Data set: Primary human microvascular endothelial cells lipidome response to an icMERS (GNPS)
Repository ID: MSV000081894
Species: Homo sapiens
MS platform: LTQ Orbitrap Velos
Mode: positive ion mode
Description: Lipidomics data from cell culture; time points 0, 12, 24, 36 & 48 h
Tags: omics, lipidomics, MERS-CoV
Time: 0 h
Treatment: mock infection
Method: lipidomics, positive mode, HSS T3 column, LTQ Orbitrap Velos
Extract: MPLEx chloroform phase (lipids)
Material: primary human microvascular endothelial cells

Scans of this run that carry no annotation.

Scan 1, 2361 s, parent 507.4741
- 151.1637:3
- 193.1962:2
- 227.1960:3
- 255.3129:2
- 461.5038:3
- 471.4325:13
- 489.4582:100
- 490.4026:2
- 498.9279:3

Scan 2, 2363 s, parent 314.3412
- 296.3356:100

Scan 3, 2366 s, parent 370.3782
- 113.1185:2
- 282.3246:3
- 300.3439:9
- 314.1645:4
- 342.3788:14
- 352.3537:100
- 353.3305:8
- 355.1575:4
- 370.3762:26

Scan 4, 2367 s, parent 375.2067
- 123.1237:3
- 135.0999:2
- 149.1255:3
- 151.1265:3
- 165.1857:5
- 179.1322:2
- 189.1950:3
- 207.1881:2
- 263.2339:3
- 293.3026:5
- 302.1161:2
- 319.1220:100
- 320.1170:11
- 357.3777:15
- 358.4370:6

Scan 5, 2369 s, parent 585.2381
- 211.1248:26
- 339.9891:16
- 566.9431:9
- 568.1269:100

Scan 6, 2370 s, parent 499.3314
- 387.2076:19
- 443.2704:100
- 499.3326:16

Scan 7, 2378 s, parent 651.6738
- 326.3447:100
- 539.2611:7
- 595.3301:65
- 596.3351:14
- 605.3755:12

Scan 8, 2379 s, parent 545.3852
- 247.2692:4
- 310.2913:5
- 405.3872:4
- 433.4655:7
- 443.4580:4
- 447.4941:6
- 469.2748:4
- 471.4128:6
- 485.4083:7
- 489.1706:97
- 490.0138:9
- 499.6652:23
- 500.4649:100
- 502.4679:7
- 509.5995:9
- 510.6771:4
- 527.4698:100
- 528.4551:22

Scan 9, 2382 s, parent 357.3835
- 98.0252:9
- 106.0349:8
- 111.9208:8
- 135.1787:9
- 166.8198:10
- 171.1124:100
- 203.1385:45
- 232.1689:27
- 249.2757:10
- 287.0081:12
- 312.7484:9
- 327.3442:39
- 334.8959:11
- 339.2993:9
- 339.3451:88

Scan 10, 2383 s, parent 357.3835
- 171.1767:24
- 189.0659:9
- 203.2386:12
- 227.2822:6
- 241.1793:5
- 245.1457:5
- 247.1459:7
- 255.3069:5
- 269.1691:10
- 273.1684:11
- 282.3248:6
- 299.3544:10
- 301.3482:28
- 312.3453:100
- 313.2858:6
- 329.1891:9
- 339.3191:70
- 340.3792:25

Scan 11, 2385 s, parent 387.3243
- 173.1566:11
- 201.1179:100
- 217.1609:2
- 219.1502:9
- 243.1346:5
- 331.1625:8
- 369.3409:7
- 370.3868:3

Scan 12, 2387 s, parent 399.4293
- 129.0945:7
- 199.0521:16
- 231.2071:98
- 255.2156:22
- 273.1227:26
- 287.2295:4
- 299.2097:100
- 300.2414:4
- 311.3396:11
- 314.3729:7
- 315.3423:5
- 329.1765:4
- 339.3794:47
- 343.3149:11
- 352.2500:4
- 371.3508:4
- 381.3345:42
- 382.3668:17

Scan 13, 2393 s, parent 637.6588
- 312.3341:15
- 326.3669:100
- 563.4513:2
- 580.2941:2
- 581.4008:21
- 582.3987:4
- 619.5728:3
- 629.1831:3

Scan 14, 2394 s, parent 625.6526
- 91.0537:4
- 95.0853:3
- 105.0695:33
- 203.1794:3
- 312.3254:63
- 313.3288:100
- 314.3321:54
- 339.2881:14

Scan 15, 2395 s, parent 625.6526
- 313.3807:100
- 314.3354:53
- 339.3277:9
- 607.5422:3

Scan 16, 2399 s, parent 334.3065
- 95.1087:15
- 99.0667:17
- 109.1335:13
- 135.1580:12
- 137.1008:20
- 141.1625:13
- 149.0763:16
- 208.2656:30
- 222.2092:20
- 248.3056:10
- 271.2785:10
- 276.2781:28
- 278.1104:48
- 291.2013:21
- 299.1848:11
- 306.2664:16
- 316.3796:100
- 317.1104:47

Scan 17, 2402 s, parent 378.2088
- 95.0850:88
- 97.0649:71
- 111.0797:66
- 122.0602:100
- 123.1167:78
- 124.1172:49
- 125.0957:61
- 139.1578:46
- 160.0485:44
- 184.1248:56
- 303.1872:59
- 306.7351:50
- 316.3299:47
- 320.3323:72
- 336.3685:68
- 348.3218:59
- 350.3770:88
- 360.3257:70

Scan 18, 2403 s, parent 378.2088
- 95.1319:7
- 97.0194:9
- 113.0753:6
- 115.1304:13
- 123.0955:11
- 125.0813:11
- 137.1393:9
- 138.0709:7
- 192.2143:7
- 280.3521:6
- 304.3690:7
- 320.2847:17
- 322.1990:15
- 336.3224:12
- 342.3784:10
- 348.3638:41
- 360.3458:100
- 361.3455:23

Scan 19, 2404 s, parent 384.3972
- 95.0846:2
- 97.1001:2
- 109.1012:2
- 109.9536:2
- 160.0734:2
- 251.0701:2
- 282.2765:2
- 284.2943:2
- 298.3067:3
- 310.3097:36
- 323.3304:66
- 324.3577:4
- 328.3571:17
- 334.2715:3
- 338.3787:4
- 342.3736:9
- 354.3727:3
- 366.3724:100

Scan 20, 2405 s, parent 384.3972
- 310.2367:5
- 323.3532:20
- 356.3239:2
- 366.3652:100
- 367.2853:18

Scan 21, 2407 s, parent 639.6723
- 283.2006:8
- 326.3676:46
- 327.2987:12
- 339.4026:12
- 353.3134:12
- 507.4747:8
- 509.2633:8
- 523.3938:8
- 527.3644:9
- 538.5259:12
- 565.3481:14
- 579.5126:16
- 581.4493:15
- 583.1939:100
- 584.3601:26
- 603.4662:7
- 621.4698:57
- 622.5362:22

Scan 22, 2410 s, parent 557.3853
- 109.1006:2
- 123.0802:4
- 295.1454:4
- 363.1706:2
- 389.1876:5
- 445.2493:83
- 483.3001:2
- 501.3116:100

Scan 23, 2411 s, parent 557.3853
- 292.1840:10
- 445.2310:9
- 475.4344:5
- 501.2746:100
- 538.6404:3
- 539.4722:18
- 540.4469:29
- 549.0418:2

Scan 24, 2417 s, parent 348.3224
- 83.0935:6
- 138.0852:7
- 149.1832:6
- 151.1955:6
- 176.9849:7
- 179.1741:9
- 215.2096:7
- 227.1516:10
- 249.1486:16
- 261.1593:6
- 285.2631:9
- 289.3326:7
- 291.2217:13
- 292.1707:15
- 313.3077:14
- 330.3405:100
- 331.3112:85
- 340.0614:7

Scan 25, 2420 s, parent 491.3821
- 123.0977:5
- 137.1681:3
- 165.1841:3
- 193.2225:2
- 281.1718:3
- 293.3356:3
- 389.4503:3
- 403.3635:3
- 417.4354:3
- 431.5260:9
- 433.4957:13
- 434.3933:3
- 435.2377:9
- 455.4935:9
- 463.4573:2
- 472.2378:4
- 473.4897:100
- 483.1199:4

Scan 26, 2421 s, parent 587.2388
- 211.1836:11
- 212.2030:4
- 213.2721:2
- 250.1446:33
- 340.0532:5
- 342.0574:8
- 345.2228:2
- 431.4539:2
- 457.4500:3
- 475.2948:4
- 529.4794:2
- 531.4078:3
- 559.6513:2
- 569.4346:41
- 570.2494:100

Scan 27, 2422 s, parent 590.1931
- 165.1984:7
- 240.1338:8
- 309.2575:20
- 517.4467:9
- 527.6920:7
- 529.5115:9
- 530.4673:28
- 531.4926:37
- 532.5309:16
- 534.4769:12
- 545.3922:20
- 546.4498:6
- 553.4426:9
- 554.4894:8
- 555.3820:12
- 571.6337:51
- 572.5362:100
- 573.5135:94

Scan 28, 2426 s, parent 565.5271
- 337.3526:3
- 341.2603:5
- 447.5214:4
- 463.3977:4
- 477.5516:6
- 487.5869:5
- 501.4982:5
- 505.5188:13
- 507.4830:34
- 509.1971:16
- 510.2160:4
- 519.6218:10
- 521.5186:4
- 529.4759:14
- 547.4813:100
- 548.4707:27
- 549.5908:4
- 557.1993:4

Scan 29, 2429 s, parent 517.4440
- 251.3070:2
- 363.3606:18
- 405.3810:100
- 406.0338:5
- 445.4811:5
- 499.5424:2
- 502.4746:15

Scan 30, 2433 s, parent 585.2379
- 211.1850:27
- 339.9926:17
- 566.0533:2
- 566.8349:4
- 568.1368:100

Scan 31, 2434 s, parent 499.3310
- 387.2079:17
- 443.2705:100
- 499.3329:16

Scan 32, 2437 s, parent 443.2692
- 331.0712:4
- 387.2168:100
- 388.2296:8
- 398.3889:3
- 425.3830:13
- 426.3362:2

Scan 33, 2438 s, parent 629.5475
- 271.2354:4
- 314.3914:78
- 315.3321:100
- 316.3336:23
- 341.3136:70
- 342.2872:7
- 343.3218:3
- 345.3333:3
- 517.4081:12
- 611.5289:4
- 612.5446:3

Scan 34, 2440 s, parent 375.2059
- 109.1225:3
- 123.1406:4
- 135.0526:4
- 149.1550:3
- 151.1172:2
- 165.1698:8
- 189.2164:3
- 207.2205:2
- 231.2043:3
- 263.0400:5
- 293.2849:4
- 317.3489:3
- 319.1675:100
- 320.1924:13
- 357.3528:17
- 358.2285:5

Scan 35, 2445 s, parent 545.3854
- 306.1643:6
- 307.2265:8
- 403.3810:6
- 415.3449:7
- 433.4814:9
- 459.3742:7
- 469.5109:5
- 471.2750:18
- 485.3223:9
- 487.3871:6
- 489.2072:100
- 499.4343:13
- 500.3355:57
- 502.4232:7
- 509.4395:6
- 517.4910:5
- 527.4203:95
- 528.4683:12

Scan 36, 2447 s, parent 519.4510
- 363.3636:4
- 364.3419:12
- 365.3647:13
- 405.3843:13
- 406.3641:70
- 407.3561:100
- 413.3417:4
- 447.4287:6
- 461.4046:2
- 463.3633:4
- 483.4612:3
- 501.4595:21
- 502.5138:3
- 503.4495:3
- 504.5081:19

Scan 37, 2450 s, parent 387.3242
- 149.0996:2
- 173.1171:9
- 201.1181:100
- 217.1486:4
- 219.1279:9
- 243.2008:8
- 331.0730:7
- 352.3465:6
- 369.4321:8
- 370.3597:11

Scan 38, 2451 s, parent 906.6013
- 283.0543:22
- 287.0286:15
- 574.4727:2
- 590.5604:2
- 592.5871:3
- 625.5359:21
- 646.4982:3
- 647.5246:100
- 665.6166:3
- 721.6671:4
- 747.4449:2
- 801.7523:3
- 819.5139:5
- 862.7259:2
- 870.7712:2
- 871.5771:4
- 888.8853:10
- 889.7257:8

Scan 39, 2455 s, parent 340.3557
- 95.1037:2
- 108.0070:4
- 149.1630:3
- 152.1954:4
- 242.3067:5
- 248.3021:5
- 280.2936:9
- 282.2739:4
- 284.3116:100
- 294.3492:4
- 298.3336:4
- 304.3490:14
- 307.1844:3
- 311.3309:32
- 322.3181:70
- 323.3077:23

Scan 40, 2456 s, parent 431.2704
- 118.0973:3
- 314.3103:12
- 375.1625:100
- 413.3734:12

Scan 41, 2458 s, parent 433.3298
- 83.1075:3
- 85.0995:44
- 127.0744:65
- 141.0740:88
- 149.0367:11
- 275.1061:100
- 287.2657:3
- 289.0378:98
- 293.1022:22
- 307.1724:24
- 377.3085:4
- 415.4765:7

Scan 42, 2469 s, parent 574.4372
- 419.4849:5
- 420.5034:17
- 461.4849:7
- 462.3170:14
- 476.2226:6
- 487.3423:29
- 490.4223:6
- 516.5536:9
- 517.4136:12
- 518.4200:46
- 530.5334:7
- 531.6700:6
- 537.6324:8
- 538.5743:7
- 539.5224:10
- 555.5133:23
- 556.4783:100
- 557.4065:25

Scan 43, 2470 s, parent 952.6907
- 227.1525:72
- 255.1784:100
- 283.1885:4
- 359.2994:2
- 387.3634:2
- 487.3456:3
- 515.3656:3
- 531.3413:2
- 559.4596:2
- 934.6486:3
- 935.7664:14

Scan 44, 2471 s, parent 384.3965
- 138.9588:2
- 155.1188:3
- 272.2970:2
- 278.8401:2
- 298.3075:3
- 310.3094:33
- 323.3303:32
- 324.3621:13
- 328.3570:3
- 338.3734:2
- 342.3705:8
- 354.3698:2
- 366.3719:100

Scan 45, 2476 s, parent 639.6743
- 314.3878:64
- 326.3404:18
- 352.6989:8
- 353.4335:11
- 369.3419:7
- 508.4449:11
- 527.2145:15
- 565.4288:9
- 576.5626:9
- 579.5714:9
- 580.7628:10
- 581.5012:43
- 583.3904:100
- 584.3500:25
- 603.5050:7
- 604.5093:12
- 621.4753:57
- 622.6080:26

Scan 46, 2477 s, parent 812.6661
- 184.0731:12
- 207.9979:4
- 319.1457:6
- 326.3412:92
- 341.3051:2
- 375.2075:100
- 431.2699:84
- 487.3323:23
- 627.5320:5

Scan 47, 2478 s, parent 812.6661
- 326.3653:43
- 375.1656:3
- 431.2716:14
- 487.3796:100
- 627.6246:22

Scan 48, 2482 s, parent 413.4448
- 129.0331:11
- 170.9805:9
- 203.1424:12
- 245.2762:22
- 269.2878:12
- 273.2292:9
- 283.1829:19
- 287.2278:11
- 301.2619:32
- 313.1757:9
- 353.3926:23
- 354.3858:9
- 357.2185:22
- 367.4398:23
- 368.4195:9
- 395.3033:100
- 396.2793:39
- 397.0318:9

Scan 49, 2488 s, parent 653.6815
- 227.2039:7
- 255.2760:9
- 283.2256:8
- 326.3625:47
- 327.3412:100
- 328.3477:52
- 340.3879:3
- 367.3115:2
- 597.3845:3
- 607.3660:2
- 635.6241:3
- 636.6094:3

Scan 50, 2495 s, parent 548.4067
- 210.1807:11
- 211.1869:4
- 227.1774:3
- 376.3802:5
- 394.4300:31
- 503.3526:5
- 505.4411:3
- 530.4391:100
- 531.4800:12

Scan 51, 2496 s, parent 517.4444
- 251.2797:2
- 363.3335:16
- 405.3233:100
- 406.2116:2
- 445.4257:5
- 502.4287:12

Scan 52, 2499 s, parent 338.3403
- 109.1357:4
- 111.1445:4
- 123.1572:3
- 137.1777:3
- 149.1933:6
- 163.1917:4
- 170.2157:4
- 184.1789:6
- 212.2460:8
- 226.2552:7
- 240.2153:10
- 254.2556:10
- 268.3343:10
- 282.3358:8
- 302.7124:4
- 303.3263:48
- 320.3565:10
- 321.3231:100

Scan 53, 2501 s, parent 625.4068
- 201.0515:4
- 249.1165:2
- 251.0799:12
- 269.1924:3
- 287.3059:3
- 339.2937:30
- 341.1650:10
- 393.3777:3
- 411.2915:9
- 503.4098:8
- 513.2881:3
- 515.3561:28
- 517.4016:36
- 533.4662:41
- 568.4758:5
- 569.3543:27
- 607.4293:100
- 608.4737:3

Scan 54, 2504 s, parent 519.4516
- 251.2252:2
- 252.2496:3
- 363.3409:5
- 364.4252:15
- 365.3302:13
- 405.4015:12
- 406.3736:75
- 407.3583:100
- 408.0574:4
- 413.4875:3
- 446.4891:3
- 447.4589:8
- 463.4434:6
- 483.4746:4
- 501.4806:26
- 502.4497:3
- 503.5010:5
- 504.4577:21

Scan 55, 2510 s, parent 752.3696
- 184.0664:100
- 390.3825:6
- 497.4406:13
- 516.4545:5
- 568.7419:7
- 611.6587:11
- 645.8190:5
- 651.1702:9
- 658.6059:6
- 665.4783:28
- 689.5409:7
- 693.6259:5
- 694.5159:7
- 707.6072:6
- 716.7333:5
- 717.6190:17
- 734.6817:30
- 735.7960:17

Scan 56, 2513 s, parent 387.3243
- 135.0928:3
- 149.1119:4
- 151.0059:2
- 173.0430:8
- 177.1035:5
- 191.0347:3
- 201.1201:100
- 203.1845:3
- 217.1107:7
- 219.1739:10
- 233.1329:3
- 243.1907:9
- 255.1998:3
- 261.2101:5
- 323.6510:3
- 331.2327:7
- 369.2603:27
- 370.2453:9

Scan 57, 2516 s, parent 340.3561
- 121.1013:4
- 127.1649:13
- 150.1421:5
- 193.2320:4
- 197.2498:4
- 224.0287:4
- 266.0370:11
- 267.2933:6
- 268.2690:6
- 280.3315:8
- 283.2648:4
- 284.2923:17
- 304.3312:16
- 311.3894:11
- 322.3268:100
- 323.3365:27

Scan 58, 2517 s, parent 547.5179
- 210.1915:44
- 227.2060:12
- 394.4230:21
- 529.7691:16
- 530.4881:100
- 531.4539:3

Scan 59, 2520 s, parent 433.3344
- 85.1177:36
- 99.1011:15
- 127.1293:57
- 141.1223:69
- 149.0119:18
- 195.1561:3
- 275.0896:100
- 289.1106:91
- 293.2071:18
- 307.1823:19
- 377.3091:2
- 415.3803:8

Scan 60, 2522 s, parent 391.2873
- 71.0997:15
- 109.0656:2
- 113.1022:31
- 137.1685:3
- 148.9990:100
- 167.0167:21
- 233.1956:2
- 261.2194:13
- 279.1131:96
- 293.3293:3
- 307.3170:4
- 333.4097:3
- 335.2360:8
- 363.2082:6
- 373.3202:28
